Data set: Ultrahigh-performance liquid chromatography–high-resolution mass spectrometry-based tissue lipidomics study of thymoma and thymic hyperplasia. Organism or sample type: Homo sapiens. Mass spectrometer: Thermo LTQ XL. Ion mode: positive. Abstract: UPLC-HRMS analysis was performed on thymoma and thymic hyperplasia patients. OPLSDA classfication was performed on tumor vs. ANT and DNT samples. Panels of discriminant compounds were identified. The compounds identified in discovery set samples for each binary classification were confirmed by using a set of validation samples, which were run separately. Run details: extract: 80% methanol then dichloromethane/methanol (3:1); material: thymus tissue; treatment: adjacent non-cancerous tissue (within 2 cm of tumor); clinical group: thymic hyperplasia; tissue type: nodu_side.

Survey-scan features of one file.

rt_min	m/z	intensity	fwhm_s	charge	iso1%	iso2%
0.53	150.058	3.1e5	7	-	-	-
0.53	163.978	2.8e5	6	-	-	-
0.53	321.131	2.8e5	4	1	5	-
0.53	105.069	2.6e5	6	-	-	-
0.53	333.207	2.2e5	6	1	14	-
0.53	185.960	1.7e5	4	-	-	-
0.53	277.105	1.7e5	6	1	6	-
0.53	409.183	1.6e5	6	1	16	-
0.54	162.113	4.7e6	5	-	-	-
0.54	132.102	3.3e6	10	1	4	-
0.54	118.086	2.3e6	5	1	3	1
0.54	137.046	1.5e6	6	1	1	-
0.54	122.096	1.5e6	6	1	4	-
0.54	166.087	9.4e5	8	1	3	-
0.54	132.077	9.0e5	5	-	-	-
0.54	148.061	6.8e5	5	-	-	-
0.54	218.212	5.5e5	6	-	-	-
0.54	345.208	3.9e5	7	1	12	-
0.54	275.213	3.2e5	5	1	7	-
0.54	182.081	2.4e5	7	-	-	-
0.55	490.280	7.4e5	4	1	14	2
0.55	589.290	3.5e5	4	1	30	7
0.55	112.895	3.5e5	6	-	-	-
0.55	106.950	3.2e5	6	-	-	-
0.55	559.279	2.1e5	5	1	25	-
0.55	120.065	1.7e5	9	-	-	-
0.55	123.055	1.3e5	6	-	-	-
0.55	262.238	1.3e5	7	-	-	-
0.55	190.912	1.1e5	5	-	-	-
0.57	104.107	3.3e7	5	-	-	-
0.57	425.137	7.5e6	7	1	23	3
0.57	132.102	3.5e6	7	-	-	-
0.57	811.310	8.3e5	4	1	27	6
0.57	246.244	7.5e5	7	1	8	-
0.57	122.924	6.0e5	7	-	-	-
0.57	409.161	1.2e5	6	1	17	-
0.58	839.343	1.8e6	5	1	25	5
0.58	287.245	4.4e5	11	1	7	-
0.58	617.321	2.5e5	6	1	37	8
0.58	290.269	2.2e5	7	1	10	-
0.60	404.208	4.7e6	8	1	20	1
0.60	518.312	1.5e6	6	1	15	3
0.60	356.257	9.6e5	5	1	7	-
0.60	387.181	5.3e5	7	1	14	-
0.60	587.310	2.1e5	6	1	33	-
0.60	274.254	1.1e5	9	-	-	-
0.61	453.168	8.2e6	8	1	24	3
0.61	173.108	1.8e6	4	-	-	-
0.61	148.061	8.8e5	4	1	1	-
0.61	400.282	2.2e5	6	1	17	-
0.61	340.282	1.3e5	6	1	15	-
0.61	274.299	1.1e5	9	2	36	-
0.61	188.176	1.1e5	11	-	-	-
0.63	432.239	7.9e6	9	1	23	1
0.63	362.327	2.1e6	8	1	14	1
0.63	770.458	1.1e5	5	1	46	-
0.64	274.275	6.6e7	8	1	18	1
0.64	318.301	1.4e7	8	1	19	1
0.64	104.107	6.3e6	5	-	-	-
0.64	415.212	1.3e6	7	1	11	-
0.64	867.373	8.7e5	7	1	33	10
0.64	275.284	1.2e5	9	-	-	-
0.66	688.479	1.1e6	6	1	25	6
0.66	173.108	9.5e5	5	-	-	-
0.66	660.445	1.1e5	7	1	31	-
0.67	230.248	1.0e6	8	1	7	-
0.67	126.102	5.3e5	7	-	-	-
0.67	274.290	2.3e5	9	1	8	-
0.67	274.286	2.1e5	10	1	19	-
0.67	316.285	1.8e5	6	1	13	15
0.67	286.311	1.6e5	6	1	14	-
0.67	274.294	1.3e5	6	1	13	-
0.69	460.270	9.1e5	12	1	13	-
0.69	175.119	1.2e5	24	-	-	-
0.70	288.290	1.9e5	7	1	14	-
0.72	390.358	2.2e5	5	1	15	-
0.73	346.332	2.1e6	6	1	18	1
0.73	272.260	7.1e5	7	1	7	-
0.73	280.248	1.8e5	6	1	10	-
0.74	302.306	5.5e6	6	1	20	1
0.74	336.230	3.0e5	8	1	8	-
0.74	553.312	1.1e5	5	1	22	-
0.76	280.264	6.7e5	8	1	16	-
0.76	532.384	6.5e5	6	1	17	2
0.76	334.215	5.1e5	6	1	9	3
0.76	576.410	2.9e5	5	1	18	4
0.76	509.287	2.1e5	5	1	19	-
0.76	279.159	1.8e5	7	1	8	-
0.76	620.435	1.2e5	6	1	30	-
0.76	316.321	1.1e5	6	1	20	-
0.77	296.259	3.0e6	7	1	18	1
0.77	444.333	2.2e6	6	1	21	1
0.77	488.359	1.3e6	5	1	18	2
0.77	341.317	6.7e5	6	1	15	-
0.77	126.102	6.6e5	20	-	-	-
0.77	465.261	3.6e5	4	1	11	-
0.77	421.235	3.2e5	4	1	12	-
0.79	400.307	2.5e6	5	1	20	1
0.79	356.280	1.4e6	5	1	16	1
0.79	104.107	5.4e5	6	-	-	-
0.79	722.504	2.1e5	5	1	34	6
0.79	766.530	1.6e5	5	1	39	7
0.79	377.209	1.5e5	4	-	-	-
0.80	343.332	5.5e5	8	1	13	-
0.80	634.452	3.2e5	5	1	19	5
0.80	678.479	3.1e5	5	1	23	5
0.80	544.339	1.9e5	5	1	22	-
0.80	288.200	1.8e5	6	1	11	-
0.80	384.311	1.2e5	5	1	13	-
0.82	298.275	1.3e6	8	1	16	1
0.82	520.340	3.6e5	5	1	13	-
0.82	590.426	2.3e5	5	1	23	5
0.82	308.280	2.2e5	5	1	8	-
0.82	418.389	1.5e5	5	1	14	-
0.83	374.364	1.2e6	5	1	19	1
0.83	300.290	9.8e5	8	1	16	-
0.83	546.400	2.2e5	5	1	18	-
0.83	342.373	1.3e5	6	1	16	-
0.85	330.337	3.1e6	5	1	20	1
0.85	173.108	8.3e5	10	-	-	-
0.85	400.379	6.8e5	6	1	19	1
0.85	371.306	4.7e5	6	1	11	-
0.85	502.373	1.4e5	6	1	15	3
0.87	356.353	2.2e6	6	1	22	1
0.87	550.447	3.1e5	5	1	21	3
0.87	548.301	1.7e5	6	1	24	-
0.88	429.406	5.0e5	9	1	13	1
0.88	132.102	2.1e5	14	-	-	-
0.88	112.087	1.2e5	20	-	-	-
0.88	502.316	1.1e5	5	1	17	6
0.90	102.127	4.3e5	10	1	4	-
0.91	496.340	2.0e6	6	1	23	1
0.91	419.327	4.5e5	6	1	14	2
0.91	278.249	3.8e5	6	1	13	-
0.91	121.122	1.8e5	44	-	-	-
0.91	326.306	1.1e5	6	1	10	-
0.93	522.356	4.4e5	6	1	15	-
0.93	352.321	2.2e5	7	1	12	-
0.93	334.274	1.9e5	6	1	12	-
0.94	254.249	2.3e5	6	1	13	-
0.96	384.348	2.0e6	39	1	24	2
0.96	534.452	5.2e5	5	1	22	3
0.96	174.111	2.4e5	3	-	-	-
0.96	533.504	1.7e5	4	1	21	-
0.97	402.394	3.0e5	5	1	12	-
0.97	422.303	1.8e5	18	-	-	-
0.97	326.379	1.4e5	5	1	10	-
0.99	399.338	3.0e6	6	1	28	1
1.00	173.108	4.3e6	5	1	12	-
1.00	358.369	1.6e6	6	1	21	1
1.00	302.246	5.5e5	6	1	11	-
1.00	406.330	4.9e5	14	1	13	1
1.00	666.594	2.0e5	6	1	38	5
1.02	280.264	7.2e6	8	1	20	1
1.02	559.521	5.2e6	7	1	39	5
1.02	297.291	1.1e6	8	1	16	-
1.02	318.220	1.6e5	6	1	9	-
1.03	328.321	3.0e5	10	1	11	-
1.05	428.374	4.9e5	7	1	13	1
1.05	438.298	3.1e5	7	1	10	-
1.05	408.293	2.5e5	6	1	14	-
1.05	354.337	1.6e5	6	1	13	-
1.08	391.284	1.2e5	18	-	-	-
1.10	535.520	5.1e5	3	1	21	-
1.10	511.520	1.7e5	3	-	-	-
1.10	270.316	1.1e5	6	1	9	-
1.11	561.537	1.9e6	5	1	37	-
1.11	256.264	8.5e5	10	1	13	-
1.11	330.246	1.6e5	9	1	12	-
1.11	338.342	1.3e5	35	1	17	-
1.13	537.536	1.3e6	6	1	32	2
1.16	524.372	1.5e6	8	1	18	2
1.16	345.208	1.6e5	11	1	20	-
1.17	563.552	2.7e7	9	1	40	7
1.17	282.280	1.9e7	10	1	20	1
1.17	623.531	5.5e5	8	1	28	-
1.17	665.577	3.6e5	8	1	34	7
1.17	619.613	2.0e5	12	1	33	-
1.19	299.306	2.6e6	11	1	20	1
1.19	304.262	1.7e6	10	1	15	-
1.19	723.162	8.5e5	5	2	96	-
1.19	148.060	4.4e5	10	-	-	-
1.19	582.524	3.2e5	6	2	61	-
1.19	320.235	2.4e5	9	1	13	3
1.19	856.309	2.3e5	5	1	25	-
1.19	715.171	1.6e5	7	2	111	-
1.19	175.119	1.4e5	8	-	-	-
1.19	134.045	1.1e5	13	-	-	-
1.20	482.324	1.1e6	11	1	16	2
1.20	863.798	7.4e5	5	2	130	-
1.20	585.533	5.8e5	9	1	31	4
1.20	917.786	3.8e5	6	1	50	12
1.20	105.042	2.0e5	11	-	-	-
1.20	647.503	2.0e5	9	1	33	-
1.20	147.113	1.4e5	9	-	-	-
1.20	366.232	1.3e5	9	1	21	-
1.20	574.534	1.2e5	7	2	75	-
1.20	855.806	1.0e5	7	-	-	-
1.22	344.262	8.9e5	6	1	14	2
1.22	189.103	3.1e5	17	-	-	-
